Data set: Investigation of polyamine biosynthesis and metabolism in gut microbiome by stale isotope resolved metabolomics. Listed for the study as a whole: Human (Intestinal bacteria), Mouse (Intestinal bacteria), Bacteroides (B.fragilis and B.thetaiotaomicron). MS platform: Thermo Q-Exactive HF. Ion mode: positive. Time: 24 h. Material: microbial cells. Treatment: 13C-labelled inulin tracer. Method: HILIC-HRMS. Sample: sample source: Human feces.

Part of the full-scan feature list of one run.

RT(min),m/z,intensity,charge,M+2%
6.70,80.050,2.7e6,-,-
6.72,160.133,2.7e6,-,-
6.72,345.224,1.5e6,-,-
6.72,103.132,1.0e6,-,-
6.72,217.154,2.9e5,-,-
6.72,245.160,2.1e5,-,-
6.72,193.118,2.6e5,-,-
6.72,646.322,2.1e5,1,-
6.73,80.050,2.3e6,-,-
6.74,116.066,4.5e5,-,-
6.75,152.074,3.4e5,-,-
6.76,130.050,1.2e6,-,-
6.78,116.066,8.1e5,-,-
6.78,116.037,3.6e5,-,-
6.81,130.050,2.4e6,-,-
6.81,136.021,2.1e6,-,-
6.81,146.117,1.5e6,-,-
6.81,191.130,1.4e6,1,-
6.81,116.066,1.3e6,-,-
6.81,121.087,1.1e6,-,-
6.81,234.108,3.4e5,-,-
6.81,182.092,3.1e5,-,-
6.81,186.221,2.9e5,-,-
6.81,119.081,2.7e5,-,-
6.81,317.681,2.6e5,-,-
6.81,187.126,2.0e5,-,-
6.82,346.228,2.3e5,-,-
6.82,381.710,2.0e5,-,-
6.83,116.037,4.6e5,-,-
6.83,74.061,2.9e6,-,-
6.83,103.131,1.7e6,-,-
6.86,267.120,1.2e6,1,-
6.86,152.074,4.4e5,-,-
6.86,119.081,4.3e5,-,-
6.86,117.139,2.6e5,-,-
6.86,90.092,2.4e5,-,-
6.91,80.050,1.6e6,-,-
6.93,116.067,2.2e6,-,-
6.93,149.027,2.1e6,1,4
6.93,347.228,1.7e6,1,-
